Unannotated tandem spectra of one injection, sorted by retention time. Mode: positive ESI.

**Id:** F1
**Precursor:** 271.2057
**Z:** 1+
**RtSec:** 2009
	130.8981: 64
	145.1439: 52
	158.9908: 514
	213.1112: 207
	215.0782: 1000

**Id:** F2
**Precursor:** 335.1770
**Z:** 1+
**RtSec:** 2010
	213.0723: 65
	215.1485: 88
	223.0622: 220
	243.1237: 439
	271.1602: 476
	277.1464: 100
	279.0798: 1000
	281.2265: 83
	305.2088: 58

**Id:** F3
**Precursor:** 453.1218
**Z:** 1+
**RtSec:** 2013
	159.0805: 61
	175.0155: 49
	223.0518: 1000
	241.0625: 288
	279.1146: 113
	297.1250: 60
	397.0601: 465
	453.1229: 590

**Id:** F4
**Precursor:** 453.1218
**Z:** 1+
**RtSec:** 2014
	222.9979: 247
	279.1305: 60
	397.0632: 1000

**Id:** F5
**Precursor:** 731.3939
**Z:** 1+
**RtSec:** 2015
	306.1851: 421
	421.1087: 767
	553.7616: 244
	555.9236: 734
	607.6941: 695
	609.2663: 500
	679.9382: 421
	721.3036: 402
	723.0439: 496
	728.7054: 1000

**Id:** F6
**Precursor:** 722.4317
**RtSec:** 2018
	184.0511: 805
	217.2010: 310
	323.1184: 72
	345.1600: 113
	371.1596: 69
	398.9073: 272
	435.0398: 377
	438.4888: 438
	439.3344: 311
	450.3647: 470
	466.2729: 145
	481.3615: 373
	496.4856: 1000
	497.3849: 158
	517.1068: 320
	519.4454: 551
	548.5044: 231
	623.1945: 158
	624.6381: 226
	650.7217: 199
	660.6292: 607
	677.2313: 497
	678.2655: 228
	680.2494: 131
	705.3754: 84

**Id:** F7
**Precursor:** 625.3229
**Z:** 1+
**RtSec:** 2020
	147.1169: 108
	148.1201: 128
	149.1237: 56
	190.1664: 19
	224.0555: 31
	225.0572: 19
	241.0511: 22
	244.9969: 35
	246.0007: 28
	247.0018: 107
	248.0044: 35
	280.1174: 18
	323.0336: 38
	324.0354: 26
	378.0970: 21
	379.0969: 59
	380.1005: 68
	381.1010: 33
	434.1583: 62
	435.1592: 261
	436.1619: 446
	437.1650: 302
	625.3222: 1000

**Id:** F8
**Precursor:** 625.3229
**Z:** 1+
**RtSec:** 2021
	211.0840: 52
	216.1917: 74
	224.0600: 45
	245.2639: 82
	281.1340: 160
	296.1638: 61
	337.2048: 261
	341.1537: 73
	355.4051: 59
	379.0495: 134
	395.4404: 161
	401.3845: 54
	434.4416: 220
	435.1459: 592
	436.2267: 1000
	437.2850: 72
	448.4373: 134
	457.7843: 176
	512.2313: 248
	513.4589: 365
	537.2910: 135
	567.3772: 49
	568.1919: 296
	569.4133: 688
	582.8339: 107
	610.2122: 109
	613.3080: 122
	616.4446: 162
	619.1266: 279

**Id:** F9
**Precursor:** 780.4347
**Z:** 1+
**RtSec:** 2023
	176.0986: 199
	434.1834: 494
	456.2230: 223
	464.4692: 380
	572.0887: 314
	575.1243: 268
	597.6458: 608
	614.4448: 141
	639.7650: 469
	644.7717: 576
	695.6241: 540
	721.5492: 81
	744.3907: 418
	752.1659: 1000
	760.4113: 519

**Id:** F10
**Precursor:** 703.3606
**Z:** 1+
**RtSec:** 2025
	184.0899: 1000
	189.1518: 141
	241.1523: 355
	350.0944: 235
	351.1425: 96
	377.1189: 169
	433.0219: 243
	434.6555: 186
	447.2928: 226
	453.1854: 108
	476.0224: 198
	501.3778: 277
	506.6831: 234
	574.7779: 234
	587.3743: 316
	589.5125: 96
	591.1476: 84
	605.6857: 153
	613.4601: 110
	643.3675: 772
	644.2939: 101
	644.9890: 140
	645.6265: 239
	647.2906: 899
	648.3129: 255
	659.4449: 101
	661.0181: 436
	676.2028: 412
	681.6821: 268
	686.4309: 300
	687.4158: 882
	694.9700: 524
	700.3625: 67

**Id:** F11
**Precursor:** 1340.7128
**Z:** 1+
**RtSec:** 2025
	629.4433: 47
	705.3862: 75
	719.3165: 530
	720.3389: 1000
	721.2617: 974
	722.2383: 123
	1043.8102: 53
	1135.7716: 72
	1136.4266: 49
	1267.4872: 49
	1281.3739: 41
	1282.5696: 73
	1285.6578: 47
	1297.8136: 50
	1306.1272: 47
	1319.2516: 122
	1323.8657: 63

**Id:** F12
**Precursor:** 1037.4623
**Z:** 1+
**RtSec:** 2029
	488.0189: 685
	584.3144: 208
	603.4199: 693
	679.4189: 427
	689.6373: 964
	696.9260: 769
	724.4878: 543
	792.3790: 657
	795.9969: 226
	826.3573: 133
	827.8195: 269
	854.7822: 434
	873.9761: 399
	885.5248: 301
	901.6138: 401
	952.5312: 719
	989.0291: 533
	993.5856: 724
	995.7047: 1000
	1002.3740: 882
	1004.3623: 519
	1032.3828: 531

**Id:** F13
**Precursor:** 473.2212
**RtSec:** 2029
	305.1301: 47
	361.0929: 44
	361.1927: 1000
	417.1584: 281
	417.2552: 764
	473.2210: 225

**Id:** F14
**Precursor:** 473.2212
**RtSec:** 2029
	149.1043: 77
	320.0295: 65
	331.2224: 78
	337.2396: 47
	349.1954: 143
	361.1354: 320
	388.2831: 122
	399.2100: 49
	417.2470: 1000

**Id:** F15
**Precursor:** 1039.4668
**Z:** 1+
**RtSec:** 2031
	565.2672: 151
	623.4590: 370
	643.1677: 354
	675.5864: 441
	687.6305: 170
	713.6694: 215
	722.6071: 224
	741.5315: 270
	754.7141: 249
	829.8634: 245
	858.5905: 301
	863.7886: 207
	882.3514: 242
	892.6254: 152
	894.5364: 887
	913.7960: 280
	919.7606: 584
	925.0372: 226
	954.7915: 850
	965.7251: 212
	969.9514: 529
	979.8427: 390
	980.7296: 239
	981.6599: 979
	983.3630: 449
	993.2157: 238
	995.1903: 1000
	996.1458: 432
	997.4387: 294
	1002.9718: 179
	1003.6891: 450
	1012.3069: 231
	1017.7319: 418
	1021.7815: 876
	1022.6979: 184
	1033.5236: 213

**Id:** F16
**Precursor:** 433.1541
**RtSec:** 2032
	147.1361: 41
	159.1155: 74
	215.1759: 68
	223.0218: 92
	245.0875: 91
	257.1926: 49
	279.1888: 233
	321.0184: 334
	377.0698: 1000

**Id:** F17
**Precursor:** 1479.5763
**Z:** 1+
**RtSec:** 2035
	334.7115: 174
	442.1272: 49
	720.9122: 223
	733.6261: 145
	760.7494: 157
	762.0613: 350
	766.9259: 82
	782.8266: 273
	854.6021: 89
	859.7520: 166
	910.7625: 169
	915.1194: 71
	923.1686: 164
	1028.8713: 88
	1173.4534: 276
	1240.8518: 453
	1265.5294: 128
	1311.3805: 103
	1345.3850: 253
	1346.3402: 212
	1352.8219: 316
	1353.5841: 479
	1417.5997: 200
	1422.6826: 49
	1437.3136: 1000
	1448.7948: 318
	1458.7444: 252
	1461.0992: 249
	1462.3362: 317

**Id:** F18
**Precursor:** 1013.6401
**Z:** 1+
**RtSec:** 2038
	393.2745: 198
	504.6855: 47
	643.4059: 1000
	659.0093: 61
	714.9833: 60
	724.5240: 52
	733.6134: 49
	809.7034: 48
	822.7347: 56
	823.7478: 47
	829.6165: 51
	851.6429: 107
	900.4656: 122
	901.2640: 72
	902.0800: 47
	906.7484: 50
	912.5696: 83
	928.6244: 150
	931.4272: 82
	932.2372: 49
	939.4995: 75
	950.4203: 59
	951.5161: 92
	953.4430: 137
	956.6936: 96
	957.4570: 152
	969.8514: 50
	971.4371: 59
	974.0955: 57
	976.9625: 89
	977.6880: 75
	978.7670: 49
	981.9761: 83
	995.1233: 242
	995.8535: 143
	997.8230: 105

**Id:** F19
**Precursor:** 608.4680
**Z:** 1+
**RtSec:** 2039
	171.1472: 46
	184.0136: 1000
	590.6184: 106
	591.5045: 40

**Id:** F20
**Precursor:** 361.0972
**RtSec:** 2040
	147.0824: 48
	249.0045: 52
	305.0559: 1000
	306.1060: 42

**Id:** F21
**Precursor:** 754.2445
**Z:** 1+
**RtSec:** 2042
	146.9818: 119
	184.0731: 1000
	549.4864: 51
	571.4677: 106
	655.4886: 47
	671.1708: 176

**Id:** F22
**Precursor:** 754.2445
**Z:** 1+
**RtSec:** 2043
	184.1182: 424
	429.1851: 73
	441.3510: 69
	449.0731: 65
	458.2482: 95
	464.2928: 55
	475.4397: 139
	502.1447: 45
	547.5302: 80
	571.4052: 86
	591.2054: 61
	593.2663: 74
	598.5178: 63
	612.7383: 112
	613.4695: 77
	623.6140: 52
	630.8602: 89
	635.2841: 47
	655.6277: 440
	673.0243: 55
	679.4984: 59
	685.2123: 73
	693.5117: 90
	694.5883: 562
	695.5496: 1000
	696.7745: 149
	697.5482: 74
	698.1630: 86
	710.4541: 295
	718.4103: 82
	719.5168: 65
	723.2207: 68
	725.2887: 69
	732.6715: 106
	735.5868: 520
	736.7163: 583

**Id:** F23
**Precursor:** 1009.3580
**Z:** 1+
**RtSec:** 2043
	317.0546: 55
	465.0481: 81
	479.0805: 120
	480.0845: 121
	481.0792: 933
	499.0908: 85
	645.1059: 41
	896.2340: 79
	897.2323: 1000

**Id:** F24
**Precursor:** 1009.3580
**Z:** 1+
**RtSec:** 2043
	897.2678: 213
	952.4556: 215
	953.2881: 1000

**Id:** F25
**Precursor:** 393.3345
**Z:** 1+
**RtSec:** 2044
	138.1113: 8
	155.1494: 13
	195.0858: 16
	200.9753: 17
	221.1857: 32
	231.2535: 13
	267.2826: 11
	274.0576: 17
	307.0019: 8
	317.3222: 15
	319.3005: 14
	331.2309: 9
	337.0647: 202
	349.7268: 14
	376.8567: 12
	393.3314: 1000

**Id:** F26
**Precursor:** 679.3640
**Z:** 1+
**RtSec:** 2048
	184.0771: 287
	219.0994: 125
	274.0921: 56
	324.2013: 65
	330.9834: 62
	347.2521: 65
	371.0218: 97
	379.2707: 214
	389.3529: 84
	397.0166: 88
	409.1406: 49
	424.3422: 72
	445.2354: 91
	473.2747: 175
	519.1000: 87
	522.0444: 123
	533.4733: 126
	563.5051: 52
	578.7480: 86
	580.7987: 53
	590.9950: 79
	594.0823: 147
	616.1431: 47
	619.4647: 190
	620.3960: 125
	621.4259: 84
	623.2038: 72
	626.2658: 164
	629.6548: 102
	635.5512: 51
	637.4449: 115
	651.8954: 427
	660.7411: 78
	661.5475: 1000
	662.3218: 265

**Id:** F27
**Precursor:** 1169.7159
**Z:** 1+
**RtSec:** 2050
	449.2528: 482
	575.6350: 469
	596.4087: 381
	784.5425: 286
	829.2926: 211
	834.6931: 739
	859.9313: 915
	892.7833: 443
	926.6752: 279
	939.1117: 447
	950.6573: 639
	956.3514: 463
	997.6234: 271
	1033.4537: 579
	1066.5530: 597
	1072.3755: 1000
	1077.2833: 464
	1081.4480: 332
	1083.4531: 275
	1084.7745: 440
	1085.4968: 124
	1109.4938: 606
	1119.8950: 349
	1121.4800: 202
	1123.2151: 151
	1125.6307: 452
	1129.1019: 278
	1132.0962: 168
	1139.2228: 316
	1143.2758: 607
	1147.5789: 156
	1152.8103: 624
	1163.3134: 533

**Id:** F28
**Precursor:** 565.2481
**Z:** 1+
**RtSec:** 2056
	215.1890: 50
	241.2698: 54
	271.2675: 80
	279.0623: 52
	335.2415: 158
	364.2567: 46
	365.2834: 58
	423.4209: 81
	424.3894: 265
	453.1348: 79
	504.8004: 44
	509.1916: 1000
	546.4200: 130
	547.4162: 845
	548.3248: 49

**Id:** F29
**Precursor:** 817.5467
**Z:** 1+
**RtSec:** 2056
	163.1117: 227
	184.0730: 551
	185.0776: 63
	219.1741: 1000

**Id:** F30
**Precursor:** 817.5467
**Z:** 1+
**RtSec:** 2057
	184.0718: 62
	219.1161: 52
	431.2807: 73
	457.2917: 107
	479.2697: 43
	481.3683: 283
	576.2929: 728
	632.3810: 1000
	688.4176: 217
	758.5803: 84
	799.4828: 309
	800.6471: 51

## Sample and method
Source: Homo sapiens
Acquired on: LTQ Orbitrap Velos
Time: 36 h
Treatment: mock infection
Extract: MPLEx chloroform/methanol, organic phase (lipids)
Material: cultured lung cells, lipid extract
Method: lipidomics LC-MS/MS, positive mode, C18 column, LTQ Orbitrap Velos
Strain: Calu-3
Project: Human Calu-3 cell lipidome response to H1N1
